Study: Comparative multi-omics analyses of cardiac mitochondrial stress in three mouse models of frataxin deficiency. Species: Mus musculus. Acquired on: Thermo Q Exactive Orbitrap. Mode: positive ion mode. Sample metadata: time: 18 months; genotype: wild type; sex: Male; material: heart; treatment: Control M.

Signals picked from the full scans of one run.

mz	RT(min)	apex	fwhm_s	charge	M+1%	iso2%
174.113	9.42	1.0e5	15	-	-	-
254.997	9.42	4.3e4	30	-	-	-
134.118	9.42	3.9e4	28	-	-	-
308.091	9.42	3.3e4	26	-	-	-
96.064	9.42	3.0e4	32	-	-	-
164.136	9.44	5.8e4	51	-	-	-
205.068	9.44	5.6e4	17	-	-	-
100.039	9.44	5.0e4	52	-	-	-
186.996	9.44	3.2e4	26	-	-	-
197.961	9.44	2.9e4	19	-	-	-
420.971	9.44	2.7e4	12	-	-	-
404.149	9.46	4.6e4	14	-	-	-
306.116	9.46	3.4e4	21	-	-	-
280.092	9.46	3.2e4	6	-	-	-
322.006	9.46	2.9e4	21	-	-	-
258.110	9.48	2.3e5	14	-	-	-
127.050	9.48	1.1e5	22	-	-	-
385.129	9.48	8.9e4	13	-	-	-
422.159	9.48	7.9e4	13	-	-	-
239.019	9.48	7.7e4	32	-	-	-
102.066	9.48	6.9e4	46	-	-	-
364.016	9.48	4.5e4	26	-	-	-
304.008	9.48	4.1e4	27	-	-	-
210.043	9.48	3.5e4	9	-	-	-
265.077	9.48	3.4e4	15	-	-	-
184.003	9.48	3.1e4	23	-	-	-
308.280	9.48	2.6e4	28	-	-	-
75.100	9.48	2.5e4	24	-	-	-
206.028	9.50	1.2e5	36	-	-	-
117.066	9.50	9.9e4	35	-	-	-
203.139	9.50	6.5e4	17	-	-	-
170.048	9.50	6.3e4	13	-	-	-
172.097	9.50	5.5e4	47	-	-	-
150.113	9.50	3.3e4	21	-	-	-
197.009	9.50	2.5e4	18	-	-	-
281.054	9.52	4.2e4	15	-	-	-
207.124	9.52	3.4e4	28	-	-	-
126.091	9.52	3.4e4	23	-	-	-
220.971	9.52	2.8e4	17	-	-	-
198.043	9.52	2.7e4	9	-	-	-
